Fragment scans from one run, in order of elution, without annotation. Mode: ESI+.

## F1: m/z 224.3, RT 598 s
224.4 100.0
114.1 74.4
93.2 62.8
165.2 39.2
155.1 36.6
160.1 33.7
132.1 30.5
183.2 29.3
121.2 28.1
142.1 22.5
79.1 21.2
58.1 14.5
91.1 10.5
60.1 8.4
73.0 7.9
57.0 5.7
156.1 5.3
95.1 4.9
201.2 4.8
119.2 4.7
179.2 4.3
91.0 4.0

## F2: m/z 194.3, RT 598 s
194.3 100.0
135.2 87.5
58.1 24.4
107.2 11.4
149.2 10.1
112.1 9.3
173.5 8.5
176.2 7.3
112.1 5.4
153.1 4.9
153.2 4.7
145.0 3.1
65.9 3.0
68.6 3.0
56.1 2.9
135.2 2.8
70.8 2.8
53.4 2.6
156.2 2.5
143.1 2.5
114.1 2.4

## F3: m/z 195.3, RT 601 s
195.3 100.0
89.1 68.4
138.2 67.0
195.3 29.3
114.1 20.6
136.2 16.6
173.5 14.8
173.5 13.1
73.0 12.4
133.2 10.6
154.3 10.3
155.1 10.1
113.1 9.6
132.1 7.6
135.2 7.4
110.2 7.1
110.1 7.0
179.6 6.3
61.6 6.2
142.4 6.2
173.6 6.0
85.2 5.9

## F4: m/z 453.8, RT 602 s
453.8 100.0
173.5 19.1
413.7 8.5
189.4 8.3
435.8 5.9
230.5 5.5
149.3 5.3
120.6 4.9
102.0 4.7
380.9 4.7
93.5 4.6
146.8 4.6
237.3 4.5
420.8 4.4
74.7 4.4
230.9 4.2
100.6 4.2
89.9 4.1
104.3 3.8

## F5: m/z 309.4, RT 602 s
309.4 100.0
59.1 77.8
173.5 72.7
117.2 10.6
64.7 6.7
65.4 6.5
287.4 6.5
141.1 6.4
158.4 6.2
92.2 6.2
119.5 6.1
72.5 6.0
63.8 5.8
66.0 5.7
60.4 5.5
60.5 5.5
64.7 5.2
65.2 5.2

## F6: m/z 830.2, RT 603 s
173.5 100.0
830.2 65.6
375.4 19.3
557.5 9.6
199.2 9.3
551.9 9.1
709.4 8.4
268.1 8.0
266.3 7.6
378.0 7.4
192.1 7.4
265.8 7.3
260.0 7.2
119.1 6.2
144.6 6.2
117.2 5.1
113.6 5.0
104.9 4.3
89.2 3.1

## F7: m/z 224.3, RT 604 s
224.4 100.0
114.1 72.1
93.2 60.4
165.2 38.5
155.1 37.4
160.1 32.3
132.1 31.9
183.2 31.8
121.2 24.4
142.1 20.6
79.1 19.2
58.1 14.2
91.1 11.5
60.1 10.4
73.0 8.4
57.0 6.5
201.2 6.1
156.1 6.0
179.2 4.8
119.2 4.1
95.1 4.0
178.1 3.6

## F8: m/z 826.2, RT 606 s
438.8 100.0
437.8 90.4
141.2 84.2
455.8 48.1
456.8 30.7
189.4 25.5
409.8 25.2
159.2 23.2
173.5 23.1
261.4 21.5
353.4 19.8
439.8 18.2
97.1 17.3
149.3 17.1
177.2 16.7
203.4 15.2
335.4 13.3
397.7 12.4
235.4 12.0
410.8 11.3
95.2 10.0
261.3 9.4

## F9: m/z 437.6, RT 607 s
268.3 100.0
256.3 45.3
156.2 19.0
168.2 9.3
269.3 8.6
173.5 6.8
257.3 4.4
204.3 4.4
221.3 4.0
132.2 2.9
108.2 2.4
135.3 2.4
153.3 2.2
100.1 2.1
74.8 2.1
437.8 2.0

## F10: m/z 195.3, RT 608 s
195.3 100.0
89.1 51.5
138.2 48.3
195.3 29.2
173.5 29.1
114.1 19.1
133.2 16.3
136.2 14.3
113.1 12.7
155.1 11.3
135.2 8.4
73.0 8.1
130.2 7.1
110.2 6.8
72.0 6.6
67.3 6.3
88.8 5.9
195.3 5.9
99.0 5.8
58.6 5.6
187.2 5.3
170.2 5.2

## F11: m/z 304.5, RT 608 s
152.2 100.0
137.2 34.2
113.2 10.8
168.3 6.3
304.6 3.6
133.2 3.4
125.2 2.7
135.3 2.2
209.1 2.0

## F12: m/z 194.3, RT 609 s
194.3 100.0
135.2 89.5
58.1 21.3
107.2 12.7
176.2 9.1
112.1 8.5
173.5 7.4
112.1 6.9
149.2 6.0
71.0 4.2
71.0 3.8
153.1 3.5
153.2 3.1
114.2 2.9
130.1 2.4
75.8 2.4
61.9 2.4
85.5 2.3
81.9 2.3
69.5 2.2
83.7 2.2
103.1 2.2

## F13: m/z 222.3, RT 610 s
222.3 100.0
58.1 45.2
119.2 42.8
178.3 39.0
135.2 31.8
91.1 30.4
112.1 30.3
163.2 26.1
173.5 22.8
153.1 11.2
158.1 11.1
130.1 10.8
59.1 10.7
181.2 10.4
140.1 9.4
182.2 7.0
222.4 6.9
118.2 6.3
159.1 5.0
222.4 4.6
163.2 4.3
107.2 3.9

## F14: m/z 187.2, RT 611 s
88.1 100.0
187.3 58.5
83.2 29.3
55.1 12.0
173.5 11.3
146.2 8.2
120.1 7.8
143.1 7.7
142.1 7.1
119.1 7.0
105.2 6.6
123.1 6.1
56.0 3.7
60.5 3.6
51.0 3.6
115.7 3.6
140.9 3.6
88.0 3.5
51.4 3.3
176.2 3.1
66.6 3.0

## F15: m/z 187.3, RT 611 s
88.1 100.0
187.3 49.0
83.2 33.1
173.5 25.4
55.1 17.2
120.1 6.8
143.1 6.0
142.1 4.3
133.0 3.8
119.1 3.8
146.7 3.6
84.1 3.6
172.5 3.4
89.5 3.4
146.1 3.3
76.1 3.3
73.3 3.3
81.0 3.2
120.3 3.2
96.3 3.2
93.0 3.1
90.5 3.1

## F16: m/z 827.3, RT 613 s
439.8 100.0
440.8 41.7
191.4 39.1
141.2 21.0
235.4 19.0
177.3 17.8
203.4 16.9
189.4 14.2
289.5 11.5
261.4 8.9
159.2 8.2
95.2 7.8
137.3 7.1
173.5 7.1
192.4 6.8
317.4 6.7
301.5 6.4
121.2 6.0
353.4 5.9
315.5 4.8
107.2 4.4
135.3 4.2

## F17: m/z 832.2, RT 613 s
832.2 100.0
375.4 28.9
199.2 14.2
217.2 11.3
656.0 9.2
173.5 9.0
657.0 8.3
355.4 6.8
173.5 6.6
357.4 4.1
376.4 3.7
793.3 3.4
751.4 3.3
600.3 3.1
146.8 3.0
272.5 2.8
218.1 2.8
231.2 2.8
188.6 2.8
132.6 2.6
173.5 2.3
131.0 2.2

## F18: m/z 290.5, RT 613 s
137.2 100.0
173.5 19.3
154.3 14.5
109.2 11.7
137.2 7.4
232.3 3.4
290.6 3.2
173.5 2.8

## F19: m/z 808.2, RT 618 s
438.8 100.0
437.8 48.8
173.5 20.5
439.8 20.1
455.8 8.0
633.0 6.1
456.8 5.9
149.3 4.6
448.0 4.4
173.6 4.3
535.4 4.3
420.7 4.1
289.9 4.0
620.4 3.8
400.5 3.8
213.4 3.5
371.6 3.5
301.7 3.5
401.2 3.4
224.2 3.2
266.8 3.2
158.4 3.1

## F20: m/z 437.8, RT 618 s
437.8 100.0
173.5 27.2
221.3 21.8
239.4 14.4
173.5 13.4
241.4 7.2
89.1 6.3
174.9 6.2
123.2 6.0
234.1 5.8
196.0 5.7
66.0 5.6
236.9 5.6
83.8 5.6
149.2 5.5
147.2 5.4
103.4 5.4
152.5 5.3
141.8 5.1
69.5 5.0
134.4 5.0
76.0 5.0

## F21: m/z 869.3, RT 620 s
453.8 100.0
454.8 63.8
173.5 30.2
173.5 7.3
471.8 6.9
472.8 5.6
435.8 4.3
649.0 4.1
169.2 3.4
453.8 3.2
336.3 3.1
605.4 3.0
524.7 2.8
406.7 2.7
285.3 2.6
533.0 2.6
359.2 2.6
187.2 2.5
235.6 2.4
185.7 2.3
175.7 2.3
174.0 2.1

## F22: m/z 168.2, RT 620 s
136.2 100.0
168.2 41.2
90.1 13.4
108.2 9.2
168.3 8.3
153.2 7.9
150.2 5.0
52.8 4.8
102.5 4.5
102.3 4.5
70.8 4.1
163.5 4.0
58.1 3.9
59.1 3.9
51.4 3.6

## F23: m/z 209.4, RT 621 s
209.4 100.0
168.2 49.2
136.2 42.4
193.3 6.1
57.1 5.7
108.2 4.6
153.2 4.3
153.2 4.0
173.5 3.8
127.1 3.7
85.0 3.3
90.1 3.2
194.3 2.6
151.2 2.3
168.2 2.0
81.2 1.8
173.5 1.7
168.3 1.7
149.2 1.6
135.2 1.5
179.3 1.3
125.2 1.3

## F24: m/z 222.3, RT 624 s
222.3 100.0
119.2 47.0
58.1 43.7
112.1 42.3
178.3 39.6
135.2 33.1
91.1 27.7
140.1 26.0
163.2 23.3
173.5 10.9
222.4 9.9
141.1 9.4
222.4 8.4
158.1 8.2
113.1 8.2
118.2 8.0
59.1 7.7
130.1 6.8
55.0 6.1
71.0 5.3
153.1 5.3
107.2 5.3

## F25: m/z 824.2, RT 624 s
453.8 100.0
173.5 83.2
454.8 39.3
173.5 38.1
435.8 31.0
437.8 30.6
141.2 30.4
407.7 15.0
540.9 11.7
289.2 11.3
175.5 10.4
274.5 9.9
241.4 9.9
188.9 9.2
327.9 9.0
211.8 8.3
149.3 7.6
120.9 7.4
129.4 7.3
108.5 7.2
115.8 6.8
111.2 6.7

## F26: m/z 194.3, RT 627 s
194.3 100.0
135.2 80.5
58.1 22.5
107.2 14.0
112.1 8.1
173.5 7.7
112.1 6.6
149.2 6.0
176.2 4.8
153.2 4.4
153.1 4.3
71.0 3.7
130.1 3.3
89.1 3.2
119.7 3.2
58.5 2.8
105.0 2.5
79.4 2.4
51.7 2.4
147.3 2.3
53.8 2.3
76.0 2.3

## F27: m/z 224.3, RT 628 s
224.4 100.0
114.1 85.7
93.2 68.8
155.1 54.6
183.2 43.1
165.2 38.4
132.1 37.1
160.1 36.1
142.1 31.5
121.2 26.0
79.1 20.9
58.1 15.2
91.1 10.9
60.1 8.5
73.0 8.1
201.2 7.1
156.1 6.8
179.2 5.9
57.0 5.5
95.1 5.5
119.2 5.3
91.0 3.9

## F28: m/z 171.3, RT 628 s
171.3 100.0
72.1 82.1
89.2 60.2
55.1 26.8
83.2 23.0
130.3 8.4
70.1 7.3
130.2 5.0
57.1 4.9
55.2 3.8
81.9 3.6
117.0 3.5
80.1 3.4
131.1 3.3
70.8 3.3
122.7 3.2
74.6 3.2
152.6 3.1
64.4 3.1
87.1 3.1
67.7 2.9

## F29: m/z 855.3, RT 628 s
173.5 100.0
453.8 86.3
454.8 46.5
457.1 8.3
294.8 8.2
290.1 8.1
560.3 7.6
292.9 7.5
194.8 7.3
304.0 6.9
232.6 6.5
183.2 6.0
151.8 5.5
143.6 5.2
96.8 4.7
92.1 4.4
97.4 4.1
94.0 3.9

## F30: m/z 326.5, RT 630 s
186.3 100.0
108.2 55.7
123.2 46.1
81.2 40.4
168.2 22.1
154.2 14.3
59.1 12.9
326.7 12.0
326.5 10.4
173.5 9.7
67.1 9.0
173.5 8.4
285.6 7.6
82.8 7.3
99.1 6.5
100.6 6.2
148.0 6.0
285.2 5.9
326.7 5.8
119.3 5.8
291.3 5.7
217.5 5.7

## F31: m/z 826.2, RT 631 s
141.2 100.0
437.8 96.3
455.8 83.3
456.8 54.8
438.8 49.4
173.5 46.8
159.2 34.2
173.5 32.0
203.4 26.6
189.4 20.4
235.4 15.2
95.2 14.4
215.4 14.3
161.3 13.6
409.8 13.5
261.4 12.6
221.4 12.2
201.4 11.3
317.4 11.0
177.3 11.0
149.3 10.9
397.7 10.4

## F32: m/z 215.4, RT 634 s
74.2 100.0
215.4 23.4
116.2 19.0
83.2 15.8
175.1 14.6
88.1 13.5
215.3 13.0
173.5 10.7
152.1 9.1
173.5 7.9
215.5 7.2
134.1 5.2
55.1 4.7
105.9 4.5
166.0 4.3
100.3 4.1
57.9 4.1
77.6 3.7

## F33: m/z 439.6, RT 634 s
268.3 100.0
256.3 39.0
156.2 22.9
168.2 13.9
173.5 11.8
172.3 11.6
269.3 5.2
108.2 4.8
100.1 4.5
204.3 4.3
257.3 2.8
152.2 2.7
221.7 2.5
195.4 2.3
185.8 2.3
75.5 2.3
420.3 2.2
86.8 2.2
240.5 2.1
106.2 2.0

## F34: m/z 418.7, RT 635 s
201.3 100.0
401.6 51.0
173.5 31.2
183.3 28.4
378.5 28.2
129.2 27.4
111.2 24.5
147.2 22.2
221.2 19.0
149.2 14.6
101.2 11.7
329.5 11.6
71.2 9.3
229.4 9.0
137.2 8.3
239.3 7.5
356.4 7.0
99.0 6.8
402.6 6.5
330.0 6.3
121.0 6.1
73.8 5.7

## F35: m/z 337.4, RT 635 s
138.2 100.0
137.2 88.9
139.2 36.6
296.5 7.1
171.3 4.7
337.4 3.8
170.3 3.7
173.5 3.2
159.3 2.4
172.3 2.4

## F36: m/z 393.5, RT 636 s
100.2 100.0
173.5 26.0
137.2 25.7
322.6 10.1
348.5 9.3
83.2 7.9
195.3 6.4
89.1 5.9
135.2 5.1
105.2 4.9
157.2 4.7
82.7 4.6
78.1 4.4

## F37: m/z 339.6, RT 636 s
137.2 100.0
186.3 24.0
108.2 23.0
187.3 22.3
339.5 16.8
135.3 13.4
294.5 11.6
109.2 10.9
173.5 9.9
136.3 9.8
97.2 9.2
138.2 7.7
81.2 7.6
107.2 6.9
146.9 6.4
168.2 6.4
153.3 6.0
111.9 5.1
266.2 5.1
230.0 4.9
246.2 4.6
146.8 4.6

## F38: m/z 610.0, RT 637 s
316.5 100.0
173.5 20.4
355.4 13.3
317.5 11.8
173.5 11.6
532.4 6.9
78.9 5.8
276.7 5.7
130.7 5.7
112.2 5.7
116.1 5.6
463.9 5.5
174.2 5.2
89.5 5.0
337.4 5.0
109.6 5.0

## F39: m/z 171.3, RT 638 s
171.3 100.0
72.1 78.9
89.2 58.3
83.2 26.1
55.1 21.4
130.3 13.7
57.1 7.6
70.1 7.4
130.2 6.0
51.4 3.6
54.2 3.3
103.9 3.2
145.7 3.2
55.2 3.2
66.4 3.0
84.4 3.0
105.9 3.0
55.5 3.0

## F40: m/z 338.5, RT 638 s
186.3 100.0
108.2 54.5
135.3 46.2
338.5 30.0
168.2 18.8
153.3 17.3
97.2 13.6
93.2 13.0
154.2 12.5
107.2 12.0
69.1 11.1
95.2 7.7
81.2 6.3
79.1 5.3
187.3 4.5
173.5 3.8
129.2 3.6

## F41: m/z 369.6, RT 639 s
186.3 100.0
338.5 75.3
135.3 41.9
108.2 36.3
153.3 23.4
173.5 15.9
99.1 14.6
154.2 10.9
168.2 10.0
107.2 9.3
369.7 9.2
339.5 9.0
146.9 6.8
328.4 6.8
215.9 6.5
151.4 5.6
91.7 5.5
187.3 5.5
81.1 5.4
75.3 5.2
74.3 5.1
155.7 5.0

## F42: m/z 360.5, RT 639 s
360.5 100.0
173.5 19.4
173.5 9.6
119.3 5.3
80.1 5.1
225.6 4.6
198.6 4.5
205.5 4.5
135.4 4.4
126.9 4.4
144.9 4.3
328.4 4.3
268.5 4.2
124.2 4.2
124.1 4.1
97.7 4.0
87.7 3.8
97.9 3.6

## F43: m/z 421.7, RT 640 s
376.6 100.0
173.5 33.7
377.6 22.3
421.7 17.8
149.2 6.8
293.5 5.8
395.3 5.7
84.4 5.0
140.1 5.0
146.8 4.9
90.4 4.8
65.7 4.7
323.7 4.6
160.5 4.6

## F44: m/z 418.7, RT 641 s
201.3 100.0
401.6 59.8
129.2 46.1
111.2 43.6
173.5 33.2
183.3 23.2
147.2 21.8
149.2 17.7
173.5 13.9
101.2 13.1
402.6 13.0
229.4 12.6
329.5 11.8
202.3 11.2
71.2 10.5
383.6 9.6
95.2 8.7
366.0 7.7
188.2 6.5
147.0 6.4
409.2 6.3
404.9 6.3

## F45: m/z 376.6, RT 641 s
376.6 100.0
302.5 13.9
293.5 8.0
292.5 6.8
209.3 3.6
275.4 2.9
218.3 2.1
173.5 2.1
146.8 1.8
376.6 1.7
303.5 1.7
173.5 1.6
293.5 1.5
371.8 1.4
167.0 1.4
137.5 1.4
246.4 1.3
213.4 1.3
62.6 1.3
146.9 1.3
67.0 1.1

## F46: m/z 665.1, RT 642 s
453.8 100.0
454.8 29.0
648.0 23.4
173.5 17.8
649.0 10.4
435.8 3.6
471.8 3.5
407.7 2.8
552.9 2.1

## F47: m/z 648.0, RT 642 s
453.8 100.0
454.8 29.4
648.0 10.4
435.8 5.8
407.7 3.9
189.4 3.0
173.5 2.9
217.4 2.8
357.6 2.7
175.3 2.4
471.8 2.3
453.8 2.2
231.2 2.0

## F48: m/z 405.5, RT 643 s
137.2 100.0
237.2 44.3
360.5 27.9
100.2 22.7
193.2 21.9
345.4 9.4
378.5 9.4
359.5 8.5
209.2 8.0
304.4 7.6
173.5 7.5
223.3 7.1
290.3 5.9
364.5 4.9
262.3 3.8
195.2 3.8
226.2 3.5
278.3 3.4
250.3 3.3
277.3 2.7
224.2 2.7
318.4 2.5

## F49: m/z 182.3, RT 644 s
182.3 100.0
69.1 38.6
109.2 32.6
133.2 23.7
58.1 16.3
135.3 13.1
138.3 11.5
153.3 11.4
126.2 11.3
107.2 11.2
114.2 9.9
67.1 8.9
151.3 8.7
81.2 8.4
105.2 6.8
140.1 6.1
93.2 5.2
123.2 4.6
117.1 4.0
114.1 3.4
182.2 2.9
167.2 2.3

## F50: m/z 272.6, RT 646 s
272.6 100.0
173.5 61.6
62.1 17.0
57.1 14.6
173.5 14.3
254.5 10.8
71.2 6.5
231.5 6.2
161.8 5.8
272.5 5.1
175.8 4.9
247.4 4.5
206.3 4.4
140.0 4.4
135.1 4.2
61.3 4.0
266.6 3.9
56.6 3.9
100.3 3.9
91.3 3.8

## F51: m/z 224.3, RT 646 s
114.1 100.0
224.4 88.7
155.1 60.4
93.2 51.9
183.2 48.9
132.1 38.3
160.1 36.2
165.2 32.4
142.1 30.4
121.2 21.4
79.1 16.4
58.1 11.5
73.0 11.3
156.1 9.9
57.0 8.6
201.2 8.3
91.1 7.9
179.2 6.1
119.2 6.1
178.1 5.5
60.1 5.5
91.0 4.6

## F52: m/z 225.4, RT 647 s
118.1 100.0
225.4 65.0
162.1 47.7
117.1 31.2
225.4 27.6
141.1 25.5
144.1 24.8
185.2 21.7
100.2 19.1
100.1 18.5
114.1 17.7
140.1 15.7
61.1 10.6
93.2 10.3
94.2 9.8
99.1 9.7
143.3 8.0
166.2 7.3
142.1 6.8
83.2 6.8
59.0 5.2
122.2 4.4

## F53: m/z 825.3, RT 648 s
437.8 100.0
438.8 49.5
173.5 20.5
163.3 11.9
255.5 11.1
215.4 9.6
141.2 9.5
455.8 8.7
563.1 5.8
488.9 5.5
391.7 5.3
812.1 5.2
174.3 5.1
797.6 5.1
201.3 5.1
399.9 4.8
95.2 4.4
109.2 4.1
121.2 3.9
111.8 3.6
126.0 3.4
121.5 3.4

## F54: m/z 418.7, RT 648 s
201.3 100.0
401.6 64.9
129.2 48.5
111.2 30.7
183.3 24.1
147.2 20.6
101.2 16.4
402.6 15.7
329.5 15.4
173.5 11.0
149.2 10.4
202.3 9.3
173.5 9.1
255.4 8.4
340.5 5.4
383.3 5.4
67.4 5.0
143.8 4.9
72.1 4.8
77.1 4.8
122.0 4.7
66.9 4.7

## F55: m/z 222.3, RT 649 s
222.3 100.0
58.1 52.4
119.2 47.3
112.1 37.9
178.3 31.1
91.1 27.6
135.2 23.7
153.1 19.8
181.2 17.4
163.2 16.7
158.1 15.0
130.1 13.4
140.1 13.1
173.5 9.0
173.5 7.2
141.1 6.6
59.1 6.0
159.1 5.8
118.2 5.1
113.1 4.8
98.7 4.4
222.4 4.4

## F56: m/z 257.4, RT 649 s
257.4 100.0
239.3 35.8
211.3 17.6
215.3 16.1
173.5 14.8
187.3 8.9
184.2 5.3
133.9 5.1
77.8 4.7
59.5 4.7
75.7 4.5
197.8 4.4
99.5 4.4
60.2 4.3
102.0 4.2
184.7 4.1
61.9 4.0
116.2 4.0

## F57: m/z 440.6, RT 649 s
271.3 100.0
173.5 21.7
259.3 12.3
239.4 12.2
272.3 9.2
173.5 6.3
274.1 5.3
183.1 5.2
89.1 5.1
104.1 5.0
70.4 4.7
135.1 4.6
229.5 4.5
133.2 4.5
177.7 4.4
260.3 4.3
208.6 4.2
73.6 4.2
189.5 4.1
82.2 4.1
147.6 4.0
146.1 4.0

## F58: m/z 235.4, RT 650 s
57.1 100.0
235.4 99.7
179.2 59.7
173.5 45.0
161.2 12.3
173.5 10.0
217.3 8.5
189.3 7.9
151.2 6.4
162.2 5.9
235.4 5.1
195.3 4.4
133.2 4.3
123.2 4.1
175.2 3.8
180.3 3.4
208.2 3.4
110.1 3.1
173.9 3.0
105.5 2.8
161.8 2.7
171.2 2.6

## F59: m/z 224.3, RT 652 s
114.1 100.0
224.4 90.6
155.1 62.3
93.2 53.0
183.2 51.9
160.1 41.0
132.1 37.4
165.2 36.1
142.1 32.1
121.2 22.2
79.1 17.1
58.1 13.8
73.0 10.3
57.0 9.4
91.1 8.5
60.1 8.4
201.2 8.2
156.1 8.2
179.2 5.5
95.1 5.3
91.0 5.1
178.1 4.6

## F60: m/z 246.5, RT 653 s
246.5 100.0
177.1 33.6
115.1 25.1
88.2 12.2
205.2 11.0
173.5 9.6
106.2 8.5
228.5 8.1
133.1 7.1
240.8 6.9
195.2 6.8
80.2 6.5
66.9 6.2
112.7 6.0
64.3 5.9
246.4 5.8
70.1 5.7
60.1 5.5
60.1 5.3
62.3 5.2
73.9 5.0

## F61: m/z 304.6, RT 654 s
304.6 100.0
91.1 39.5
212.4 28.7
58.1 12.3
113.2 1.9
173.5 1.9
304.6 1.4
152.2 1.3
213.5 1.3

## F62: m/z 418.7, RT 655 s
201.3 100.0
401.6 64.2
129.2 35.6
147.2 30.3
111.2 30.0
183.3 23.7
149.2 21.1
329.5 17.1
173.5 16.9
101.2 15.1
71.2 11.3
173.5 11.1
402.6 10.1
202.3 9.5
82.6 7.4
379.2 6.7
180.1 6.3
191.7 6.3
418.7 5.9
71.4 5.7
407.7 5.5
350.0 5.4

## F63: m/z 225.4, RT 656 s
141.1 100.0
118.1 82.5
225.4 66.5
185.2 47.5
140.1 45.5
117.1 40.8
225.4 40.5
162.1 40.2
100.2 21.0
114.1 20.3
166.2 11.7
93.2 11.1
83.2 9.1
155.1 9.0
94.2 8.6
144.1 8.6
61.1 8.3
165.2 7.5
182.2 7.3
122.2 6.8
180.2 6.4
183.2 6.1

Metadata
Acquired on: Orbitrap ID-X
Study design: Interlaboratory comparison of LC-MS analysis of marine dissolved organic matter and algal extracts. Samples include algal extracts (A), a mixture (M), and dilutions/mixtures thereof, with blanks and QC mixes measured in triplicate in positive mode.
Method: Orbitrap ID-X, positive mode, MS2
Run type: pooled QC
Dataset: DOM Interlab-LCMS 2021 - lab13
